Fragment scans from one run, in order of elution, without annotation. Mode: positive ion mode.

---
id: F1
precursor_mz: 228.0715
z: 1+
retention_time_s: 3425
mzs: [54.983, 55.905, 56.917, 59.979, 66.951, 72.970, 83.020, 84.063, 84.971, 88.019, 94.965, 100.011, 105.014, 123.121, 144.084, 182.123, 200.023, 209.982]
intensities: [100, 46, 19, 34, 9, 18, 34, 29, 11, 26, 9, 12, 9, 9, 7, 7, 25, 9]

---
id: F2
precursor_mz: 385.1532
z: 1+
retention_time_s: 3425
mzs: [56.978, 71.105, 73.026, 101.048, 111.063, 129.035, 147.081, 222.041, 225.881, 227.030, 227.998, 241.103, 242.006, 244.977, 246.052, 246.994, 284.969, 354.918]
intensities: [12, 10, 13, 26, 56, 100, 52, 8, 19, 30, 13, 8, 12, 8, 8, 17, 16, 18]

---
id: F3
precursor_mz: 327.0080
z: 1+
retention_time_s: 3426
mzs: [57.045, 91.059, 99.017, 221.096, 225.008, 226.809, 239.123]
intensities: [5, 6, 16, 79, 35, 6, 100]

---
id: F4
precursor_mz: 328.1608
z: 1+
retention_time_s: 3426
mzs: [99.001, 175.004, 187.121, 221.041, 221.987, 225.986, 239.096, 240.025]
intensities: [100, 8, 5, 8, 13, 9, 9, 21]

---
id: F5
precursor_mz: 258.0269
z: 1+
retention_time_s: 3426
mzs: [54.914, 56.953, 58.008, 71.053, 83.080, 84.978, 96.993, 99.012, 123.158, 136.961, 142.141, 195.092, 199.993, 205.120, 212.175, 216.013, 217.063, 241.101]
intensities: [40, 100, 79, 43, 38, 26, 27, 30, 54, 33, 24, 26, 19, 31, 42, 47, 35, 21]

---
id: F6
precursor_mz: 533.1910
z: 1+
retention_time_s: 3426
mzs: [72.925, 90.949, 148.907, 166.917, 168.929, 220.744, 221.049, 223.108, 225.091, 227.047, 229.087, 238.970, 239.887, 241.008, 299.181, 300.683, 301.181, 412.025]
intensities: [29, 22, 32, 21, 31, 28, 34, 51, 100, 34, 19, 66, 24, 59, 27, 30, 44, 28]

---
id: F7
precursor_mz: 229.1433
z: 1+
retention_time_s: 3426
mzs: [55.040, 68.993, 70.014, 88.927, 91.000, 96.988, 98.081, 100.071, 108.973, 113.103, 114.084, 142.135, 142.843, 148.055, 156.030, 184.172, 193.960, 202.151]
intensities: [26, 37, 21, 77, 20, 21, 26, 100, 33, 34, 21, 26, 19, 49, 21, 50, 21, 51]

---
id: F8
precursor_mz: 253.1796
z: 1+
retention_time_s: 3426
mzs: [57.029, 87.041, 93.009, 95.051, 97.009, 110.009, 123.165, 125.068, 142.087, 149.150, 161.083, 190.031, 198.107, 199.825, 201.098, 208.228, 209.126, 236.131]
intensities: [22, 15, 14, 100, 29, 16, 16, 18, 19, 16, 22, 16, 32, 15, 15, 13, 35, 20]

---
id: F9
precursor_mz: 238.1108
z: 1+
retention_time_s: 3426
mzs: [56.977, 58.944, 87.061, 91.050, 94.972, 97.929, 109.991, 122.065, 133.028, 135.913, 137.959, 149.070, 160.169, 162.079, 164.055, 181.975, 209.984, 221.111]
intensities: [48, 20, 18, 17, 14, 10, 15, 100, 16, 12, 10, 10, 20, 31, 63, 52, 12, 39]

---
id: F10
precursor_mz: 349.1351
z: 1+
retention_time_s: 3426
mzs: [56.932, 81.088, 119.029, 146.938, 148.926, 163.047, 226.861, 228.802, 229.123, 271.044, 286.049, 314.099, 331.221]
intensities: [20, 5, 10, 100, 18, 5, 4, 31, 28, 10, 5, 6, 6]

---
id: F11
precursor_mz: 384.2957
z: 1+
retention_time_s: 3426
mzs: [56.890, 58.947, 71.050, 84.989, 88.004, 97.059, 99.107, 111.118, 117.065, 175.051, 187.869, 224.202, 240.278, 251.193, 260.977, 343.066, 349.397, 365.897]
intensities: [37, 100, 8, 8, 9, 9, 7, 24, 18, 13, 9, 8, 9, 8, 9, 18, 15, 8]

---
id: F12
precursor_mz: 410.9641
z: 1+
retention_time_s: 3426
mzs: [70.011, 203.124, 216.121, 228.965, 230.050, 230.934, 244.871, 245.854, 262.958, 270.277, 273.008, 326.736, 327.052, 365.129, 369.122, 375.284, 383.039, 388.010]
intensities: [11, 10, 13, 14, 11, 28, 12, 12, 20, 13, 49, 11, 100, 12, 84, 12, 9, 10]

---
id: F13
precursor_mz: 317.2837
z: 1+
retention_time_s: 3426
mzs: [56.986, 71.087, 85.001, 109.071, 111.003, 123.106, 147.032, 161.019, 191.139, 217.253, 219.274, 226.995, 229.134, 243.153, 259.300, 260.987, 271.260, 299.133]
intensities: [94, 57, 64, 67, 77, 81, 72, 63, 93, 61, 62, 65, 83, 75, 59, 87, 64, 100]

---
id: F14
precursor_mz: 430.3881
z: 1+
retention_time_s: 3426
mzs: [71.038, 73.085, 85.015, 90.983, 99.073, 111.093, 123.024, 149.070, 150.055, 167.084, 202.975, 203.932, 341.024, 341.753, 359.177, 360.079, 370.291, 377.185]
intensities: [12, 24, 15, 17, 14, 8, 7, 21, 12, 14, 9, 11, 10, 9, 23, 100, 9, 9]

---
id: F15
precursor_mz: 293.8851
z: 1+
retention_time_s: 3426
mzs: [73.034, 91.068, 224.983, 227.007]
intensities: [24, 27, 100, 18]

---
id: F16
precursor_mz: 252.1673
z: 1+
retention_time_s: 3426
mzs: [57.039, 58.960, 59.939, 85.050, 96.084, 99.090, 101.037, 148.928, 149.981, 153.835, 175.853, 179.792, 196.026, 207.136, 208.044, 224.170, 234.000, 235.137]
intensities: [73, 83, 30, 14, 18, 19, 31, 30, 23, 16, 10, 12, 36, 11, 17, 31, 13, 100]

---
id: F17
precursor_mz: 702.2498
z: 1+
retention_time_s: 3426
mzs: [72.995, 90.934, 149.026, 151.013, 169.074, 220.921, 224.912, 225.241, 226.936, 241.113, 242.147, 296.058, 297.248, 299.049, 300.818, 303.146, 371.014, 417.792]
intensities: [33, 25, 42, 31, 23, 73, 29, 24, 79, 100, 36, 36, 40, 26, 35, 23, 35, 34]

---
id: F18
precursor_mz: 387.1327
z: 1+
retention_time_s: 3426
mzs: [73.050, 91.019, 148.987, 161.929, 166.999, 217.959, 221.198, 223.084, 225.099, 225.999, 226.983, 228.959, 239.024, 241.017, 246.045, 263.927, 297.073, 301.087]
intensities: [23, 27, 25, 56, 20, 22, 21, 35, 71, 33, 100, 25, 27, 39, 61, 19, 24, 31]

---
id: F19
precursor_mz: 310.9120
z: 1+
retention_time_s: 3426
mzs: [72.964, 91.066, 221.012, 225.023, 226.913, 239.047]
intensities: [20, 18, 81, 38, 6, 100]

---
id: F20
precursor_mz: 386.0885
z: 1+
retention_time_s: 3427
mzs: [91.078, 144.925, 149.018, 161.038, 162.951, 217.003, 219.023, 221.066, 222.079, 225.022, 226.083, 226.986, 227.970, 238.993, 240.065, 245.027, 262.890, 300.096]
intensities: [12, 13, 15, 14, 22, 13, 84, 22, 28, 53, 70, 13, 13, 28, 35, 100, 73, 24]

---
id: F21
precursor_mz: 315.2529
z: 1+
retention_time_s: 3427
mzs: [54.907, 55.935, 56.983, 71.021, 81.041, 90.979, 92.023, 93.080, 97.087, 121.127, 139.011, 149.004, 150.000, 150.993, 185.141, 203.030, 225.174, 225.936]
intensities: [60, 15, 46, 29, 47, 84, 44, 18, 17, 50, 100, 64, 23, 16, 27, 84, 27, 69]

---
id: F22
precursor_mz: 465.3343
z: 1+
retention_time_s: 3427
mzs: [72.999, 91.040, 151.105, 167.916, 264.259, 275.937, 341.933, 343.039, 343.947, 345.781, 360.016, 361.087, 361.987, 362.431, 432.155, 432.990, 447.248, 448.102]
intensities: [12, 33, 16, 11, 13, 11, 25, 31, 45, 12, 29, 67, 100, 16, 46, 13, 13, 18]

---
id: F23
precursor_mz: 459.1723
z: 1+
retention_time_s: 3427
mzs: [72.984, 91.050, 149.015, 149.985, 166.962, 168.071, 221.031, 221.944, 224.952, 225.967, 227.027, 239.010, 240.023, 281.965, 296.054, 298.763, 299.175, 300.041]
intensities: [16, 31, 68, 29, 66, 24, 36, 47, 46, 50, 22, 63, 64, 13, 41, 20, 36, 100]

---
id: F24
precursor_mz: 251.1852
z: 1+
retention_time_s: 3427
mzs: [54.983, 57.061, 58.971, 59.928, 98.987, 101.134, 135.950, 149.965, 153.849, 175.892, 191.961, 195.951, 197.888, 208.012, 223.912, 234.086, 234.884, 235.223]
intensities: [16, 62, 100, 30, 16, 38, 16, 46, 22, 16, 18, 68, 29, 44, 20, 32, 90, 36]

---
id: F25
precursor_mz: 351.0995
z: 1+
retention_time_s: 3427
mzs: [58.933, 70.966, 100.990, 120.983, 156.989, 200.002, 227.994, 229.072, 230.962, 237.018, 246.061, 333.058]
intensities: [6, 4, 48, 5, 4, 6, 100, 5, 8, 6, 4, 5]

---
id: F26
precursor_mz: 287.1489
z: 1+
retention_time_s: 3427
mzs: [54.958, 56.920, 69.036, 73.025, 81.055, 99.047, 111.087, 159.904, 160.927, 161.941, 163.024, 163.875, 171.900, 216.034, 218.016, 220.002, 269.206, 270.954]
intensities: [27, 17, 46, 14, 15, 89, 44, 15, 14, 100, 21, 15, 17, 28, 70, 14, 27, 14]

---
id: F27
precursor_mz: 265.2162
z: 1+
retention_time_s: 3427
mzs: [56.966, 69.084, 107.120, 108.933, 122.915, 148.901, 161.006, 163.087, 164.039, 177.062, 181.196, 191.151, 197.877, 205.061, 219.073, 220.085, 246.855, 247.180]
intensities: [51, 27, 33, 32, 34, 63, 35, 100, 32, 41, 53, 31, 57, 30, 35, 35, 40, 47]

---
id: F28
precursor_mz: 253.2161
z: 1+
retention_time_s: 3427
mzs: [56.975, 59.000, 67.091, 68.998, 85.073, 93.050, 95.102, 96.986, 98.933, 109.008, 123.008, 135.107, 136.986, 140.992, 150.963, 179.133, 197.136, 229.049]
intensities: [60, 20, 20, 18, 26, 15, 29, 17, 95, 15, 27, 15, 15, 78, 18, 44, 100, 35]

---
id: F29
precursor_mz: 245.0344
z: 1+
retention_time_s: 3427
mzs: [54.896, 83.073, 84.087, 86.066, 99.052, 132.934, 144.952, 158.904, 159.950, 161.004, 162.161, 162.989, 179.023, 189.042, 214.968, 217.032, 219.001, 221.958]
intensities: [6, 5, 5, 10, 6, 7, 59, 7, 7, 66, 4, 100, 11, 5, 10, 52, 18, 12]

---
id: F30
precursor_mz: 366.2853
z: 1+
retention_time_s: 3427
mzs: [56.927, 58.954, 88.041, 89.113, 101.017, 114.969, 126.030, 137.962, 142.034, 156.920, 161.034, 258.954, 270.313, 277.695, 282.173, 313.381, 320.130, 347.958]
intensities: [100, 33, 13, 15, 97, 15, 11, 10, 18, 64, 10, 10, 12, 18, 16, 12, 18, 18]

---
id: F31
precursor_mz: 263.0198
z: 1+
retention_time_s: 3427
mzs: [56.951, 101.050, 131.916, 134.115, 149.919, 151.934, 161.935, 163.006, 163.811, 173.925, 177.900, 182.000, 197.037, 217.905, 219.977, 222.040, 228.862, 246.225]
intensities: [18, 24, 19, 29, 25, 19, 100, 25, 20, 41, 27, 21, 39, 40, 27, 53, 24, 37]

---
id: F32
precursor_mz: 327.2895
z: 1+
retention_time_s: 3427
mzs: [56.931, 58.931, 67.071, 84.954, 95.025, 98.932, 112.936, 147.170, 153.026, 175.115, 215.174, 228.219, 229.087, 232.989, 250.965, 309.161]
intensities: [15, 5, 8, 5, 10, 100, 5, 4, 20, 16, 10, 5, 6, 34, 10, 4]

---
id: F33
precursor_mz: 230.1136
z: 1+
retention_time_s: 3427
mzs: [54.990, 56.988, 69.916, 88.938, 97.076, 98.114, 100.043, 101.033, 112.927, 114.017, 130.045, 148.057, 151.899, 153.976, 156.015, 170.111, 183.938, 185.070]
intensities: [23, 26, 26, 42, 20, 22, 100, 44, 35, 37, 21, 29, 23, 21, 29, 35, 21, 25]

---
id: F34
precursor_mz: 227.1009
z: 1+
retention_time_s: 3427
mzs: [54.930, 56.965, 69.042, 73.056, 83.118, 95.027, 100.069, 120.940]
intensities: [100, 5, 4, 21, 60, 6, 5, 8]

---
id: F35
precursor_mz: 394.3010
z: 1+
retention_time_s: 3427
mzs: [87.982, 98.958, 119.988, 149.031, 150.929, 158.070, 203.172, 233.053, 252.060, 256.123, 256.959, 260.936, 281.338, 295.010, 308.668, 316.755, 349.367, 376.141]
intensities: [45, 47, 80, 92, 55, 100, 37, 37, 44, 53, 46, 46, 42, 55, 50, 72, 51, 56]

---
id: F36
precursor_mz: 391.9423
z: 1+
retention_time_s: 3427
mzs: [71.035, 145.145, 149.040, 149.880, 168.840, 204.997, 218.912, 243.892, 244.975, 253.010, 269.730, 295.282, 299.839, 326.072, 329.167, 347.060, 375.224, 376.230]
intensities: [51, 42, 100, 97, 55, 36, 48, 41, 63, 40, 35, 31, 28, 29, 35, 42, 42, 28]

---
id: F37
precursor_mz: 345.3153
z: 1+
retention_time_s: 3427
mzs: [57.017, 69.079, 87.988, 91.082, 94.945, 97.019, 110.952, 123.015, 148.945, 160.885, 162.866, 177.199, 222.123, 255.167, 302.864, 315.680, 327.083, 328.358]
intensities: [64, 52, 52, 44, 42, 100, 49, 44, 40, 48, 42, 40, 53, 53, 62, 62, 77, 81]

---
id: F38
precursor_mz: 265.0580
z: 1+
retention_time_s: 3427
mzs: [57.034, 58.931, 86.050, 115.086, 125.105, 127.026, 133.088, 141.968, 142.874, 156.895, 180.089, 192.017, 196.790, 198.817, 219.895, 224.066, 229.876, 240.952]
intensities: [81, 33, 85, 86, 34, 42, 29, 36, 38, 100, 37, 40, 30, 90, 51, 48, 33, 33]

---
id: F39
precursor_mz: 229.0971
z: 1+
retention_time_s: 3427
mzs: [54.988, 57.055, 67.006, 69.006, 83.019, 88.041, 95.078, 97.042, 100.089, 101.078, 105.020, 108.091, 108.985, 111.062, 114.072, 115.043, 151.033, 211.137]
intensities: [21, 11, 7, 33, 15, 13, 10, 11, 100, 8, 13, 17, 10, 7, 21, 16, 19, 8]

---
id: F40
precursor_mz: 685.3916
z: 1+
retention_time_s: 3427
mzs: [72.887, 90.962, 167.081, 221.018, 222.194, 225.155, 226.068, 239.055, 240.101, 285.063, 299.021, 355.086, 356.030, 359.032, 360.088, 418.904, 429.165, 430.052]
intensities: [27, 18, 13, 29, 14, 41, 18, 22, 16, 14, 12, 46, 73, 100, 71, 14, 48, 76]

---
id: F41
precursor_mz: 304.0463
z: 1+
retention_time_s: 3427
mzs: [54.948, 69.018, 82.987, 99.057, 111.102, 113.101, 142.018, 144.966, 159.916, 171.807, 214.907, 215.914, 244.069, 245.110, 258.139, 262.147, 276.095, 286.111]
intensities: [6, 42, 7, 34, 100, 27, 7, 6, 25, 6, 14, 11, 16, 5, 16, 6, 6, 9]

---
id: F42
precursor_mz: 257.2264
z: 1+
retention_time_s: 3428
mzs: [57.007, 68.964, 71.033, 95.059, 98.925, 108.066, 111.023, 113.046, 138.947, 141.126, 142.137, 159.824, 183.114, 196.995, 201.170, 211.139, 215.045, 215.965]
intensities: [100, 57, 49, 44, 40, 56, 31, 48, 28, 49, 64, 27, 40, 30, 37, 42, 30, 32]

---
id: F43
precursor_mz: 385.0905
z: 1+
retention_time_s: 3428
mzs: [148.995, 161.876, 171.977, 173.949, 190.025, 218.031, 219.044, 219.956, 223.085, 224.974, 225.976, 226.996, 227.986, 240.950, 244.971, 246.031, 262.967, 263.945]
intensities: [15, 75, 24, 35, 17, 39, 19, 35, 17, 36, 18, 54, 21, 17, 24, 100, 15, 26]

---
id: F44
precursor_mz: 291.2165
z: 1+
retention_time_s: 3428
mzs: [54.914, 56.916, 58.986, 70.893, 81.065, 83.072, 85.033, 96.991, 100.995, 109.008, 120.958, 147.074, 151.030, 153.071, 179.013, 217.103, 245.144, 273.089]
intensities: [12, 100, 69, 13, 23, 24, 12, 15, 13, 16, 30, 17, 11, 10, 12, 15, 12, 13]

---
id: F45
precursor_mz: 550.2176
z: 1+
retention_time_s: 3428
mzs: [148.991, 166.983, 168.093, 221.153, 223.019, 224.011, 225.033, 226.057, 226.989, 239.006, 240.009, 241.022, 242.104, 296.034, 297.157, 299.906, 302.003, 372.074]
intensities: [32, 28, 25, 35, 57, 31, 29, 23, 36, 48, 100, 49, 26, 32, 34, 32, 35, 56]

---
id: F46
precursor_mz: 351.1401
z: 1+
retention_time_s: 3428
mzs: [58.922, 101.018, 228.081, 241.063, 253.072]
intensities: [4, 23, 100, 8, 5]

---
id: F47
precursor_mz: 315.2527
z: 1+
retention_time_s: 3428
mzs: [54.951, 56.965, 68.945, 71.089, 81.107, 82.980, 90.971, 91.965, 122.128, 123.102, 139.174, 140.104, 202.883, 204.113, 216.133, 225.170, 227.001, 260.022]
intensities: [63, 100, 27, 47, 61, 42, 39, 33, 27, 34, 56, 32, 51, 48, 72, 30, 64, 40]

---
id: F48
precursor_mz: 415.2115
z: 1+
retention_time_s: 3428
mzs: [70.103, 72.902, 85.994, 90.948, 119.080, 298.062, 344.952]
intensities: [4, 36, 5, 29, 100, 4, 92]

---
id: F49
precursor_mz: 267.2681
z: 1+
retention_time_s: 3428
mzs: [56.932, 69.014, 81.030, 83.079, 84.918, 95.040, 97.073, 99.024, 109.121, 111.079, 151.125, 165.052, 210.983, 221.164, 225.065, 225.917, 244.017, 249.043]
intensities: [100, 31, 48, 23, 98, 44, 30, 67, 31, 24, 23, 33, 21, 21, 21, 29, 49, 60]

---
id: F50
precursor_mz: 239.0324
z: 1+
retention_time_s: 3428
mzs: [44.920, 56.939, 58.892, 72.966, 80.985, 89.006, 91.091, 95.012, 97.091, 104.934, 119.055, 125.150, 133.064, 137.015, 151.120, 211.055, 216.002, 221.100]
intensities: [39, 18, 11, 36, 6, 20, 63, 18, 7, 30, 5, 6, 8, 7, 6, 8, 7, 100]

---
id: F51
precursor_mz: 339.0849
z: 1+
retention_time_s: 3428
mzs: [57.012, 71.050, 83.062, 85.076, 97.105, 101.068, 115.090, 120.992, 185.100, 198.107, 203.183, 229.243, 237.058, 247.032, 254.263, 278.988, 292.914, 310.882]
intensities: [100, 63, 59, 57, 93, 60, 43, 30, 34, 36, 30, 34, 68, 40, 44, 50, 31, 33]

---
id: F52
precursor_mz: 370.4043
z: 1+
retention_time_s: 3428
mzs: [57.005, 71.005, 73.019, 74.033, 85.010, 91.035, 111.112, 149.030, 149.988, 166.979, 168.013, 224.999, 282.047, 284.211, 299.048, 300.024, 327.035, 328.045]
intensities: [5, 5, 6, 4, 6, 7, 4, 74, 37, 72, 36, 4, 14, 4, 48, 100, 9, 33]

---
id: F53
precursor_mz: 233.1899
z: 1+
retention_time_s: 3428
mzs: [59.032, 69.064, 84.948, 95.122, 105.076, 106.986, 121.061, 132.873, 135.031, 144.958, 159.037, 160.922, 162.937, 173.013, 177.018, 194.870, 215.080, 218.946]
intensities: [28, 31, 32, 27, 24, 36, 23, 21, 27, 58, 28, 35, 100, 35, 29, 20, 22, 74]

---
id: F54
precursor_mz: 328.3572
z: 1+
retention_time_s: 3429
mzs: [85.056, 91.063, 111.089, 221.062, 225.010, 233.996, 239.047]
intensities: [5, 8, 4, 54, 24, 6, 100]

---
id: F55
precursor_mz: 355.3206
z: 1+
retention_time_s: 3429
mzs: [73.048, 90.965, 268.933, 285.038]
intensities: [60, 59, 12, 100]

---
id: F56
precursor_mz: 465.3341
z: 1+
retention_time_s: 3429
mzs: [73.024, 148.865, 168.976, 171.971, 213.005, 225.014, 279.084, 299.177, 317.390, 344.902, 361.135, 362.032, 362.888, 363.251, 406.033, 415.142, 433.062, 453.462]
intensities: [17, 19, 19, 15, 16, 30, 16, 15, 17, 17, 62, 69, 100, 45, 26, 17, 46, 15]

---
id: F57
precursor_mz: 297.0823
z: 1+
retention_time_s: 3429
mzs: [54.993, 55.907, 73.108, 73.993, 74.901, 92.114, 98.974, 224.935, 225.859, 226.944, 227.852, 228.220, 228.759, 238.060, 255.938, 280.277, 281.881, 284.106]
intensities: [82, 40, 47, 34, 24, 52, 95, 42, 100, 89, 70, 73, 26, 30, 29, 36, 35, 39]

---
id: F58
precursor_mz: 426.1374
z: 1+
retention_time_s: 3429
mzs: [56.994, 121.139, 139.151, 185.091, 203.086]
intensities: [10, 12, 30, 26, 100]

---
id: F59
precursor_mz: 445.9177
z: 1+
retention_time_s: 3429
mzs: [72.994, 90.992, 91.976, 98.958, 148.944, 166.982, 168.061, 225.145, 313.165, 325.777, 341.905, 342.303, 357.143, 357.913, 358.995, 359.958, 429.987]
intensities: [25, 16, 6, 100, 12, 8, 4, 9, 5, 7, 10, 5, 5, 4, 23, 89, 5]

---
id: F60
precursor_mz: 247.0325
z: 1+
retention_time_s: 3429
mzs: [56.951, 68.990, 71.050, 85.979, 109.037, 115.060, 121.123, 123.044, 140.035, 159.038, 160.849, 161.897, 162.892, 174.992, 189.026, 218.936, 223.882, 229.062]
intensities: [20, 27, 16, 24, 26, 31, 22, 17, 28, 28, 29, 19, 100, 27, 19, 53, 71, 60]

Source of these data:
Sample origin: Homo sapiens
Mass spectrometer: Orbitrap Eclipse
Sample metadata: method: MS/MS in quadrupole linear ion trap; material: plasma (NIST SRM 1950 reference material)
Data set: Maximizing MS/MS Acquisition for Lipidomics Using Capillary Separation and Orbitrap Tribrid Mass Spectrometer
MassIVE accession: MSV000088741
